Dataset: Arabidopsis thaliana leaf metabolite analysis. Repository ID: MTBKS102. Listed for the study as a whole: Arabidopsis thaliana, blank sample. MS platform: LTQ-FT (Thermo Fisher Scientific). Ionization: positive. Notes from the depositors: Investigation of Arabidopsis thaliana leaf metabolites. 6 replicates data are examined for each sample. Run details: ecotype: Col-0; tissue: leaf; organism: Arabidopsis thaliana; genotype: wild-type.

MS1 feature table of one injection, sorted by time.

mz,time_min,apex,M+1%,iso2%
391.066,31.36,1.3e4,-,-
1438.371,31.37,3.4e4,60,-
1319.449,31.37,2.3e4,-,-
1166.002,31.37,1.4e4,-,-
609.290,31.37,1.1e4,-,-
733.159,31.39,4.4e4,-,-
680.154,31.39,2.4e4,-,-
730.209,31.42,1.6e4,-,-
811.919,31.45,1.4e4,-,-
953.432,31.51,1.8e4,-,-
311.001,31.51,1.2e4,-,-
500.176,31.55,4.1e4,-,-
249.206,31.57,1.7e4,-,-
271.188,31.61,1.8e4,-,-
307.997,31.64,1.1e4,-,-
235.183,31.66,2.2e4,-,-
538.228,31.68,2.1e4,-,-
323.124,31.69,2.8e4,-,-
249.206,31.69,1.9e4,-,-
306.097,31.71,2.9e4,-,-
311.995,31.71,2.7e4,-,-
236.184,31.71,2.2e4,-,-
378.029,31.72,7.0e3,-,-
524.176,31.78,4.1e4,-,-
373.128,31.78,2.0e4,-,-
696.177,31.80,2.7e4,-,-
395.579,31.86,1.7e4,-,-
517.134,31.87,1.7e4,-,-
525.087,31.87,1.5e4,-,-
1319.450,31.89,3.1e4,80,-
311.995,31.89,2.4e4,-,-
383.112,31.89,1.3e4,-,-
1443.328,31.90,4.2e4,63,-
545.129,31.90,2.7e4,-,-
1165.500,31.90,1.9e4,177,-
730.150,31.90,1.7e4,-,-
609.263,31.90,1.1e4,-,-
749.123,31.92,1.9e4,-,-
1120.729,31.93,1.6e4,-,-
540.612,31.96,2.0e4,-,-
377.041,31.96,1.9e4,-,-
1101.645,31.98,7.9e3,-,-
376.041,32.01,1.7e4,-,-
810.387,32.05,1.1e4,-,-
307.996,32.05,8.2e3,-,-
1140.655,32.07,9.5e3,-,-
249.207,32.09,2.0e4,-,-
611.287,32.09,1.4e4,-,-
378.028,32.10,9.2e3,-,-
540.947,32.19,2.3e4,-,-
371.206,32.19,1.8e4,-,-
1125.629,32.21,7.0e3,-,-
249.206,32.24,2.0e4,-,-
236.184,32.25,2.4e4,-,-
607.265,32.25,1.4e4,-,-
309.994,32.27,8.4e3,-,-
378.039,32.30,1.6e4,-,-
810.888,32.30,9.2e3,-,-
609.264,32.34,8.2e3,-,-
714.187,32.36,2.1e4,-,-
1101.644,32.39,7.6e3,-,-
431.188,32.42,1.5e4,-,-
426.233,32.45,3.6e4,-,-
309.004,32.47,1.3e4,-,-
308.003,32.47,1.0e4,-,-
477.059,32.54,1.8e4,-,-
431.189,32.56,2.1e4,-,-
225.075,32.57,3.8e4,-,-
207.065,32.57,3.4e4,-,-
409.207,32.59,2.2e4,-,-
701.143,32.62,3.3e4,-,-
1077.170,32.62,3.3e4,-,-
1045.202,32.62,2.2e4,-,-
1043.212,32.62,2.1e4,-,-
207.066,32.62,1.5e4,-,-
404.095,32.65,2.7e4,-,-
1063.215,32.66,3.9e4,-,-
236.184,32.66,2.9e4,-,-
681.166,32.66,2.3e4,-,-
341.090,32.69,1.5e4,-,-
249.206,32.71,2.3e4,-,-
354.176,32.75,2.5e4,-,-
698.170,32.75,1.4e4,-,-
868.374,32.81,1.9e4,-,-
311.995,32.86,2.6e4,-,-
393.188,32.86,2.3e4,-,-
371.206,32.87,3.0e4,-,-
980.455,32.87,1.8e4,152,-
949.361,32.89,3.8e4,-,-
311.001,32.89,2.3e4,-,-
358.117,32.92,3.2e4,-,-
736.088,32.92,2.3e4,-,-
720.115,32.92,1.9e4,-,-
363.072,32.92,1.3e4,-,-
703.161,32.92,9.9e3,-,-
524.176,32.95,2.8e4,-,-
436.033,32.95,2.2e4,-,-
950.363,32.95,2.1e4,-,-
714.188,33.01,2.6e4,-,-
380.032,33.04,3.9e4,-,-
1139.653,33.06,1.8e4,-,-
377.041,33.07,1.8e4,-,-
378.039,33.09,1.5e4,-,-
609.264,33.10,1.0e4,-,-
610.294,33.10,9.7e3,-,-
426.233,33.13,1.6e4,-,-
271.188,33.21,1.5e4,-,-
540.947,33.24,1.3e4,-,-
404.155,33.24,1.3e4,-,-
810.388,33.24,9.1e3,-,-
1146.753,33.24,8.9e3,-,-
311.995,33.27,3.2e4,-,-
607.264,33.27,1.3e4,-,-
236.184,33.28,1.7e4,-,-
311.001,33.28,1.1e4,-,-
633.255,33.31,2.4e4,-,-
1125.631,33.31,8.3e3,-,-
249.206,33.34,1.9e4,-,-
426.233,33.36,2.2e4,-,-
409.207,33.36,1.7e4,-,-
1120.729,33.36,1.6e4,-,-
868.375,33.40,3.9e4,47,-
376.042,33.40,1.5e4,-,-
380.036,33.40,7.9e3,-,-
236.184,33.44,2.3e4,-,-
1139.652,33.44,1.5e4,101,-
310.000,33.51,1.1e4,-,-
379.038,33.54,2.0e4,-,-
311.001,33.60,1.2e4,-,-
465.096,33.63,2.3e4,-,-
609.264,33.63,1.1e4,-,-
378.028,33.65,1.2e4,-,-
498.218,33.65,1.1e4,-,-
236.184,33.66,3.2e4,-,-
481.191,33.66,2.8e4,-,-
378.039,33.66,1.6e4,-,-
611.287,33.66,1.2e4,-,-
1125.630,33.69,8.4e3,-,-
811.919,33.72,2.1e4,-,-
980.303,33.72,9.8e3,-,-
540.947,33.75,1.4e4,-,-
388.160,33.78,4.4e4,-,-
236.184,33.78,2.9e4,-,-
824.460,33.78,2.3e4,-,-
1140.656,33.84,1.7e4,-,-
271.188,34.00,1.9e4,-,-
540.946,34.01,1.3e4,-,-
742.219,34.10,3.9e4,-,-
1125.630,34.12,8.3e3,-,-
376.031,34.15,1.0e4,-,-
311.001,34.16,1.3e4,-,-
980.304,34.18,1.9e4,-,-
487.123,34.18,1.8e4,-,-
913.240,34.19,2.9e4,-,-
249.206,34.22,1.9e4,-,-
589.266,34.24,2.5e4,-,-
1123.207,34.25,1.7e4,-,-
1123.569,34.28,3.1e4,-,-
376.042,34.28,2.4e4,-,-
1123.757,34.28,1.5e4,-,-
633.256,34.31,2.9e4,-,-
810.388,34.36,1.3e4,-,-
747.174,34.41,1.9e4,-,-
236.184,34.42,3.3e4,-,-
953.433,34.42,2.2e4,-,-
1139.651,34.50,1.9e4,-,-
249.206,34.50,1.7e4,-,-
980.303,34.53,1.7e4,-,-
311.995,34.57,2.9e4,-,-
1036.454,34.65,2.7e4,-,-
378.039,34.66,1.9e4,-,-
710.206,34.66,1.8e4,-,-
910.386,34.69,3.0e4,-,-
577.155,34.69,1.8e4,-,-
1120.729,34.74,1.4e4,-,-
540.612,34.75,2.1e4,-,-
236.184,34.77,2.9e4,-,-
693.166,34.80,2.8e4,-,-
747.174,34.80,2.8e4,-,-
479.189,34.83,2.2e4,-,-
711.196,34.84,2.0e4,-,-
308.003,34.86,1.1e4,-,-
612.192,34.87,3.7e4,-,-
609.265,34.95,1.0e4,-,-
376.042,34.96,1.6e4,-,-
1140.657,34.99,1.5e4,-,-
236.184,35.04,3.1e4,-,-
249.206,35.04,1.8e4,-,-
309.004,35.04,9.3e3,-,-
612.192,35.10,4.5e4,-,-
457.207,35.10,3.6e4,-,-
734.316,35.12,2.9e4,-,-
311.995,35.13,2.7e4,-,-
1146.751,35.13,9.7e3,-,-
378.039,35.15,1.7e4,-,-
376.042,35.19,2.2e4,-,-
1120.728,35.19,1.7e4,-,-
236.184,35.22,3.5e4,-,-
609.264,35.22,1.3e4,-,-
512.234,35.24,2.1e4,-,-
1050.469,35.27,4.0e4,59,-
540.612,35.27,2.0e4,-,-
610.293,35.37,1.2e4,-,-
236.184,35.40,3.4e4,-,-
1101.639,35.43,1.5e4,-,-
249.206,35.46,1.4e4,-,-
1140.655,35.48,1.5e4,-,-
308.003,35.49,1.1e4,-,-
202.126,35.54,1.8e4,-,-
376.041,35.57,1.6e4,-,-
811.919,35.60,2.5e4,-,-
741.324,35.61,2.7e4,-,-
563.139,35.69,2.1e4,-,-
1125.629,35.71,1.2e4,-,-
540.612,35.72,2.1e4,-,-
236.184,35.75,2.8e4,-,-
249.206,35.77,1.6e4,-,-
1139.652,35.80,2.9e4,-,-
755.321,35.80,2.5e4,-,-
1148.540,35.81,2.3e4,-,-
1123.574,35.90,9.5e3,-,-
1165.577,35.92,1.7e4,-,-
543.207,35.93,4.0e4,-,-
311.995,35.96,3.2e4,-,-
333.144,35.98,2.5e4,-,-
611.287,35.98,1.7e4,-,-
459.129,36.01,2.4e4,-,-
1078.500,36.01,2.0e4,-,-
236.184,36.04,3.3e4,-,-
1164.573,36.05,3.4e4,-,-
1124.627,36.05,3.4e4,-,-
1101.645,36.07,1.4e4,-,-
540.612,36.11,2.9e4,-,-
1094.495,36.13,1.2e4,-,-
1120.726,36.14,1.3e4,-,-
540.947,36.19,1.7e4,-,-
311.001,36.22,1.3e4,-,-
236.184,36.36,3.3e4,-,-
810.386,36.36,1.7e4,-,-
309.003,36.37,1.5e4,-,-
607.264,36.40,1.2e4,-,-
565.189,36.42,2.4e4,-,-
249.206,36.42,2.2e4,-,-
540.612,36.43,2.0e4,-,-
1140.656,36.43,1.5e4,-,-
1162.558,36.45,3.3e4,-,-
309.004,36.45,1.4e4,-,-
811.919,36.46,2.3e4,-,-
609.264,36.46,1.4e4,-,-
1125.630,36.46,9.7e3,-,-
1192.604,36.48,2.2e4,-,-
378.029,36.48,7.7e3,-,-
541.262,36.49,1.7e4,-,-
1176.573,36.51,1.8e4,-,-
810.388,36.51,1.1e4,-,-
1120.730,36.52,1.6e4,-,-
308.003,36.52,1.5e4,-,-
607.265,36.55,1.9e4,-,-
1104.708,36.61,1.2e4,-,-
376.042,36.63,1.7e4,-,-
1101.644,36.68,1.3e4,-,-
1163.561,36.72,1.8e4,-,-
380.032,36.74,4.0e4,-,-
249.206,36.74,2.0e4,-,-
378.039,36.77,1.8e4,-,-
1060.492,36.78,2.6e4,-,-
518.296,36.80,4.2e4,-,-
540.947,36.84,1.7e4,-,-
810.938,36.84,1.5e4,-,-
236.184,36.87,2.5e4,-,-
1101.240,36.93,2.9e4,-,-
731.179,36.93,2.3e4,-,-
372.129,37.01,1.9e4,-,-
309.004,37.01,1.7e4,-,-
1132.547,37.02,4.1e4,-,-
1162.560,37.02,2.3e4,-,-
609.264,37.11,1.0e4,-,-
235.182,37.13,3.6e4,-,-
271.188,37.14,1.7e4,-,-
599.304,37.19,2.3e4,-,-
810.388,37.19,1.3e4,-,-
594.348,37.21,2.5e4,-,-
810.888,37.24,1.0e4,-,-
1140.657,37.27,1.9e4,-,-
454.192,37.33,1.9e4,-,-
310.000,37.33,1.7e4,-,-
540.947,37.34,2.6e4,-,-
811.920,37.37,2.3e4,-,-
1176.574,37.39,2.6e4,79,-
1140.653,37.42,3.0e4,-,-
540.612,37.43,2.7e4,-,-
811.919,37.52,1.9e4,-,-
1133.548,37.55,2.0e4,-,-
271.188,37.60,1.3e4,-,-
236.184,37.65,3.6e4,-,-
1133.549,37.65,1.6e4,-,-
249.206,37.66,1.7e4,-,-
810.889,37.74,1.4e4,-,-
540.946,37.75,2.3e4,-,-
1125.630,37.75,1.3e4,-,-
461.144,37.77,3.1e4,-,-
1176.573,37.77,2.4e4,-,-
236.184,37.78,3.5e4,-,-
1101.444,37.80,3.3e4,-,-
311.001,37.80,1.7e4,-,-
1120.728,37.83,1.6e4,-,-
609.264,37.84,1.2e4,-,-
810.388,37.89,1.0e4,-,-
401.178,38.05,4.2e4,-,-
540.947,38.07,2.9e4,-,-
609.290,38.07,2.3e4,-,-
376.041,38.09,2.5e4,-,-
379.038,38.10,2.1e4,-,-
1125.628,38.16,2.0e4,-,-
311.001,38.21,1.2e4,-,-
249.206,38.22,1.6e4,-,-
1174.557,38.24,2.7e4,-,-
811.918,38.30,2.1e4,-,-
1140.657,38.30,1.7e4,-,-
609.264,38.30,1.2e4,-,-
1175.561,38.31,2.6e4,-,-
564.337,38.31,2.4e4,-,-
249.206,38.39,1.6e4,-,-
1115.482,38.42,2.1e4,-,-
1102.646,38.43,1.6e4,-,-
810.443,38.43,1.2e4,-,-
811.440,38.43,1.1e4,-,-
528.180,38.45,2.4e4,-,-
376.042,38.45,1.3e4,-,-
540.612,38.48,3.3e4,-,-
1114.484,38.48,2.3e4,-,-
1082.546,38.51,4.2e4,64,-
377.041,38.52,2.2e4,-,-
378.039,38.52,1.8e4,-,-
235.177,38.54,2.2e4,-,-
311.001,38.55,1.9e4,-,-
1125.632,38.57,1.3e4,-,-
1174.558,38.62,3.3e4,85,-
811.919,38.62,2.2e4,-,-
1119.726,38.65,4.3e4,-,-
1160.579,38.65,3.7e4,-,-
236.184,38.65,3.7e4,-,-
1161.582,38.69,3.1e4,-,-
376.042,38.72,2.0e4,-,-
1175.591,38.80,2.5e4,-,-
236.184,38.81,3.6e4,-,-
540.947,38.83,2.7e4,-,-
511.290,38.83,2.3e4,-,-
1174.593,38.84,3.6e4,-,-
546.327,38.84,3.6e4,-,-
349.237,38.86,4.3e4,-,-
811.919,38.89,2.4e4,-,-
1120.729,38.90,1.9e4,-,-
607.264,38.92,1.7e4,-,-
249.206,38.92,1.4e4,-,-
311.001,38.92,1.1e4,-,-
309.004,38.93,1.6e4,-,-
376.041,38.95,2.1e4,-,-
308.003,38.95,1.7e4,-,-
1125.630,38.95,1.5e4,-,-
380.032,38.98,4.1e4,-,-
482.223,39.01,3.6e4,-,-
810.386,39.04,1.3e4,-,-
953.430,39.07,2.3e4,-,-
236.184,39.13,3.9e4,-,-
607.266,39.18,1.3e4,-,-
1125.630,39.18,1.3e4,-,-
378.039,39.21,1.6e4,-,-
367.248,39.22,4.0e4,-,-
482.223,39.24,3.8e4,-,-
307.996,39.24,9.6e3,-,-
1146.562,39.28,3.8e4,55,-
249.206,39.28,1.3e4,-,-
1174.593,39.30,4.1e4,-,-
271.188,39.31,1.5e4,-,-
308.005,39.33,1.2e4,-,-
1128.498,39.33,9.0e3,-,-
1175.596,39.34,2.3e4,-,-
610.296,39.34,1.0e4,-,-
1130.559,39.37,3.2e4,-,-
308.003,39.37,1.2e4,-,-
236.184,39.40,3.1e4,-,-
311.001,39.42,2.5e4,-,-
953.429,39.42,2.0e4,-,-
1082.546,39.45,4.1e4,64,-
236.184,39.45,3.1e4,-,-
1104.705,39.46,1.3e4,-,-
607.265,39.48,1.7e4,-,-
1174.561,39.54,1.2e4,-,-
611.287,39.54,1.0e4,-,-
1157.552,39.55,3.4e4,-,-
307.996,39.57,9.7e3,-,-
1101.644,39.57,8.4e3,-,-
1160.578,39.65,3.8e4,-,-
1125.559,39.65,1.0e4,-,-
1146.563,39.66,2.4e4,58,-
953.438,39.66,2.0e4,-,-
1189.576,39.71,3.6e4,-,-
236.184,39.71,3.5e4,-,-
1174.558,39.72,4.4e4,65,-
